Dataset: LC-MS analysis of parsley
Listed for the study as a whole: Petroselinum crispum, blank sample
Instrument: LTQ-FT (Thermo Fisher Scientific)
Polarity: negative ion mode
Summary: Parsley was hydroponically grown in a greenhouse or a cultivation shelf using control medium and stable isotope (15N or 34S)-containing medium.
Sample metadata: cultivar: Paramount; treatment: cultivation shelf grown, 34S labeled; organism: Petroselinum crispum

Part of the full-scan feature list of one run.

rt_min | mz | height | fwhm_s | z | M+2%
11.32 | 614.1456 | 3.3e4 | 11 | - | -
11.32 | 479.8514 | 3.3e4 | 40 | - | -
11.32 | 690.6631 | 3.3e4 | 11 | - | -
11.32 | 552.7446 | 3.2e4 | 13 | - | -
11.32 | 826.5977 | 3.2e4 | 6 | - | -
11.32 | 1164.4412 | 3.2e4 | 9 | - | -
11.32 | 517.9681 | 3.1e4 | 40 | 2 | -
11.32 | 622.7175 | 3.1e4 | 11 | - | -
11.32 | 994.5201 | 3.0e4 | 11 | - | -
11.32 | 450.5083 | 3.0e4 | 31 | - | -
11.32 | 1028.5086 | 2.9e4 | 9 | - | -
11.32 | 758.6502 | 2.9e4 | 9 | - | -
11.32 | 751.7806 | 2.9e4 | 29 | - | -
11.32 | 368.4966 | 2.9e4 | 13 | - | -
11.32 | 1010.5356 | 2.8e4 | 11 | - | -
11.32 | 768.6584 | 2.7e4 | 9 | - | -
11.32 | 704.7234 | 2.7e4 | 9 | - | -
11.32 | 845.0882 | 2.6e4 | 27 | - | -
11.32 | 756.6501 | 2.5e4 | 13 | - | -
11.32 | 994.5634 | 2.4e4 | 9 | - | -
11.32 | 517.4708 | 2.3e4 | 40 | - | -
11.32 | 750.9955 | 2.3e4 | 36 | - | -
11.32 | 516.7271 | 2.2e4 | 25 | - | -
11.32 | 516.2322 | 2.2e4 | 43 | - | -
11.32 | 518.3416 | 2.2e4 | 47 | - | -
11.32 | 519.5908 | 2.2e4 | 19 | 2 | -
11.32 | 345.4644 | 2.1e4 | 9 | - | -
11.32 | 562.5158 | 2.1e4 | 27 | - | -
11.32 | 448.5407 | 2.0e4 | 42 | - | -
11.32 | 450.7907 | 2.0e4 | 40 | - | -
11.32 | 613.6961 | 2.0e4 | 24 | - | -
11.32 | 1118.8791 | 1.9e4 | 17 | - | -
11.32 | 611.9548 | 1.9e4 | 38 | - | -
11.32 | 394.8152 | 1.9e4 | 13 | - | -
11.32 | 180.9305 | 1.8e4 | 11 | - | -
11.32 | 559.8874 | 1.8e4 | 31 | - | -
11.32 | 957.1297 | 1.8e4 | 34 | - | -
11.32 | 480.8142 | 1.8e4 | 34 | - | -
11.32 | 844.0950 | 1.8e4 | 34 | - | -
11.32 | 745.5431 | 1.7e4 | 27 | - | -
11.32 | 480.1719 | 1.7e4 | 36 | - | -
11.32 | 538.7562 | 1.7e4 | 11 | - | -
11.32 | 747.8702 | 1.6e4 | 42 | - | -
11.32 | 518.2172 | 1.6e4 | 19 | - | -
11.32 | 554.7326 | 1.5e4 | 9 | - | -
11.32 | 263.2145 | 1.4e4 | 11 | - | -
11.32 | 290.9208 | 1.3e4 | 15 | - | -
11.36 | 484.7865 | 6.7e4 | 13 | - | -
11.36 | 858.5871 | 6.5e4 | 11 | - | -
11.36 | 518.7747 | 6.5e4 | 13 | - | -
11.36 | 620.7188 | 5.8e4 | 13 | - | -
11.36 | 536.7581 | 5.6e4 | 13 | - | -
11.36 | 654.7060 | 5.2e4 | 11 | - | -
11.36 | 788.6411 | 4.4e4 | 9 | - | -
11.36 | 316.8634 | 4.1e4 | 13 | - | -
11.36 | 910.5600 | 3.4e4 | 9 | - | -
11.36 | 690.9210 | 3.4e4 | 29 | - | -
11.36 | 1105.4589 | 2.8e4 | 13 | - | -
11.36 | 552.7365 | 2.7e4 | 11 | - | -
11.36 | 518.5908 | 2.6e4 | 36 | - | -
11.36 | 872.6029 | 2.4e4 | 9 | - | -
11.36 | 502.4922 | 2.2e4 | 13 | - | -
11.36 | 563.5452 | 2.1e4 | 25 | - | -
11.36 | 840.1495 | 2.1e4 | 47 | - | -
11.36 | 278.9077 | 2.0e4 | 13 | - | -
11.36 | 588.7294 | 1.8e4 | 11 | - | -
11.36 | 350.8513 | 1.7e4 | 11 | - | -
11.40 | 264.8921 | 4.1e4 | 15 | - | -
11.47 | 644.0300 | 1.7e4 | 12 | - | -
11.50 | 225.0614 | 5.7e4 | 12 | - | -
11.50 | 360.9942 | 2.4e4 | 8 | - | -
11.50 | 402.9113 | 1.9e4 | 8 | - | -
11.50 | 412.9654 | 1.5e4 | 10 | - | -
11.54 | 229.0233 | 2.5e4 | 8 | - | -
11.54 | 215.0330 | 2.5e4 | 10 | - | -
11.54 | 266.9790 | 2.2e4 | 8 | - | -
11.57 | 245.0431 | 5.2e4 | 8 | - | -
11.57 | 215.0323 | 2.4e4 | 8 | - | -
11.60 | 312.0936 | 4.3e4 | 8 | - | -
11.60 | 495.1119 | 2.6e4 | 12 | - | -
11.60 | 269.0514 | 2.0e4 | 12 | - | -
11.60 | 267.9630 | 1.8e4 | 10 | - | -
11.60 | 230.0072 | 1.3e4 | 11 | - | -
11.60 | 365.9394 | 1.3e4 | 8 | - | -
11.63 | 303.0234 | 3.7e4 | 8 | - | -
11.63 | 416.0365 | 3.4e4 | 8 | - | -
11.63 | 333.0590 | 3.1e4 | 12 | - | -
11.63 | 526.0817 | 1.9e4 | 6 | - | -
11.67 | 325.1252 | 4.6e4 | 11 | - | -
11.67 | 601.1383 | 3.1e4 | 9 | - | -
11.67 | 488.1256 | 2.8e4 | 8 | - | -
11.67 | 277.1153 | 2.3e4 | 9 | - | -
11.67 | 316.0551 | 1.9e4 | 9 | - | -
11.67 | 474.1461 | 1.8e4 | 11 | - | -
11.67 | 455.0511 | 1.7e4 | 9 | - | -
11.67 | 145.0610 | 1.6e4 | 20 | - | -
11.67 | 343.0197 | 1.3e4 | 15 | - | -
11.70 | 278.0993 | 3.6e4 | 14 | - | -
11.70 | 434.0374 | 2.2e4 | 12 | - | -
11.70 | 690.8972 | 2.1e4 | 11 | - | -
11.70 | 552.7247 | 1.8e4 | 29 | - | -
11.70 | 245.0248 | 1.3e4 | 12 | - | -
11.70 | 491.0206 | 1.2e4 | 11 | - | -
11.73 | 453.0648 | 5.0e4 | 12 | - | -
11.73 | 329.0867 | 2.9e4 | 8 | - | -
11.73 | 614.1359 | 2.6e4 | 22 | - | -
11.73 | 291.1269 | 1.7e4 | 10 | - | -
11.73 | 763.1904 | 1.4e4 | 9 | - | -
11.76 | 615.1174 | 4.0e4 | 12 | - | -
11.76 | 235.0566 | 4.0e4 | 10 | - | -
11.76 | 501.1570 | 2.7e4 | 12 | - | -
11.76 | 439.0856 | 1.7e4 | 10 | - | -
11.76 | 653.0727 | 1.5e4 | 14 | - | -
11.79 | 487.1779 | 5.2e4 | 18 | - | -
11.79 | 851.3616 | 2.2e4 | 12 | - | -
11.79 | 948.4403 | 2.1e4 | 13 | 2 | -
11.79 | 802.3720 | 1.6e4 | 9 | - | -
11.79 | 924.3952 | 1.6e4 | 12 | 2 | -
11.79 | 345.4581 | 1.4e4 | 23 | - | -
11.79 | 997.4296 | 1.4e4 | 12 | - | -
11.83 | 291.1273 | 3.2e4 | 15 | - | -
11.83 | 329.0869 | 2.8e4 | 13 | - | -
11.83 | 191.0673 | 2.4e4 | 17 | - | -
11.83 | 1094.5119 | 2.1e4 | 9 | 2 | -
11.83 | 1021.4753 | 2.0e4 | 12 | - | -
11.83 | 1167.5467 | 1.8e4 | 11 | - | -
11.83 | 474.1967 | 1.6e4 | 13 | - | -
11.83 | 292.1280 | 1.6e4 | 17 | - | -
11.83 | 920.4051 | 1.2e4 | 11 | - | -
11.86 | 875.4068 | 2.6e4 | 9 | 2 | -
11.86 | 191.0667 | 2.3e4 | 14 | - | -
11.86 | 778.3255 | 1.5e4 | 11 | - | -
11.90 | 346.1382 | 4.3e4 | 13 | - | -
11.90 | 294.1667 | 3.1e4 | 11 | - | -
11.90 | 492.2075 | 2.8e4 | 11 | - | -
11.90 | 381.1988 | 2.4e4 | 9 | - | -
11.90 | 690.9104 | 2.3e4 | 15 | - | -
11.90 | 604.2567 | 1.5e4 | 9 | - | -
11.90 | 402.1250 | 1.2e4 | 11 | - | -
11.93 | 243.0390 | 6.2e4 | 13 | - | -
11.93 | 338.1569 | 4.9e4 | 11 | - | -
11.93 | 392.1440 | 1.4e4 | 11 | - | -
11.97 | 385.1462 | 6.3e4 | 13 | - | -
11.97 | 367.0645 | 2.3e4 | 23 | - | -
11.97 | 359.0831 | 1.4e4 | 11 | - | -
12.01 | 292.1149 | 6.3e4 | 11 | - | -
12.01 | 327.1398 | 3.6e4 | 6 | - | -
12.01 | 329.0724 | 2.9e4 | 9 | - | -
12.01 | 337.0539 | 2.1e4 | 12 | - | -
12.01 | 556.1647 | 1.8e4 | 15 | - | -
12.01 | 434.0375 | 1.4e4 | 15 | - | -
12.05 | 416.1408 | 6.7e4 | 15 | - | -
12.05 | 279.0480 | 5.6e4 | 6 | - | -
12.05 | 244.0228 | 4.9e4 | 10 | - | -
12.05 | 195.0503 | 4.4e4 | 8 | - | -
12.05 | 269.0513 | 4.3e4 | 8 | - | -
12.05 | 293.0989 | 3.4e4 | 8 | - | -
12.05 | 614.1561 | 2.5e4 | 16 | - | -
12.05 | 368.5007 | 1.4e4 | 17 | - | -
12.08 | 146.0457 | 5.3e4 | 15 | - | -
12.08 | 453.0651 | 3.1e4 | 12 | - | -
12.08 | 277.0328 | 2.1e4 | 8 | - | -
12.08 | 502.1413 | 1.4e4 | 8 | - | -
12.11 | 565.0475 | 6.3e4 | 15 | 1 | -
12.11 | 225.0613 | 6.3e4 | 13 | - | -
12.11 | 464.0577 | 2.7e4 | 7 | - | -
12.11 | 615.1174 | 2.3e4 | 13 | - | -
12.11 | 330.0708 | 1.8e4 | 15 | - | -
12.11 | 377.0255 | 1.6e4 | 10 | - | -
12.11 | 502.4979 | 1.3e4 | 11 | - | -
12.14 | 245.0432 | 6.9e4 | 11 | - | -
12.14 | 355.0880 | 6.9e4 | 21 | - | -
12.14 | 146.0455 | 5.9e4 | 15 | - | -
12.14 | 331.0546 | 3.3e4 | 11 | - | -
12.14 | 391.1092 | 3.2e4 | 12 | - | -
12.14 | 314.1094 | 2.4e4 | 11 | - | -
12.17 | 217.0486 | 5.2e4 | 20 | - | -
12.17 | 487.1781 | 4.1e4 | 24 | - | -
12.17 | 606.0741 | 2.6e4 | 20 | - | -
12.17 | 1381.8265 | 1.8e4 | 15 | - | -
12.17 | 345.4759 | 1.5e4 | 11 | - | -
12.17 | 495.1120 | 1.3e4 | 24 | - | -
12.19 | 399.1271 | 5.9e4 | 16 | 1 | 29
12.19 | 439.0855 | 5.2e4 | 13 | - | -
12.19 | 217.0478 | 4.1e4 | 22 | - | -
12.19 | 482.1280 | 3.5e4 | 15 | - | -
12.19 | 293.0640 | 3.4e4 | 9 | - | -
12.19 | 219.0455 | 2.1e4 | 11 | - | -
12.19 | 325.1389 | 1.4e4 | 15 | - | -
12.19 | 464.0990 | 1.3e4 | 11 | - | -
12.22 | 614.1740 | 3.5e4 | 13 | - | -
12.22 | 328.1202 | 2.6e4 | 8 | - | -
12.22 | 555.1384 | 2.2e4 | 13 | - | -
12.22 | 407.1405 | 2.2e4 | 15 | - | -
12.22 | 683.1476 | 1.6e4 | 10 | - | -
12.22 | 502.5057 | 1.5e4 | 9 | - | -
12.22 | 368.5077 | 1.4e4 | 12 | - | -
12.22 | 325.1538 | 1.2e4 | 9 | - | -
12.25 | 504.1719 | 7.6e4 | 11 | 2 | -
12.25 | 348.1132 | 3.4e4 | 11 | - | -
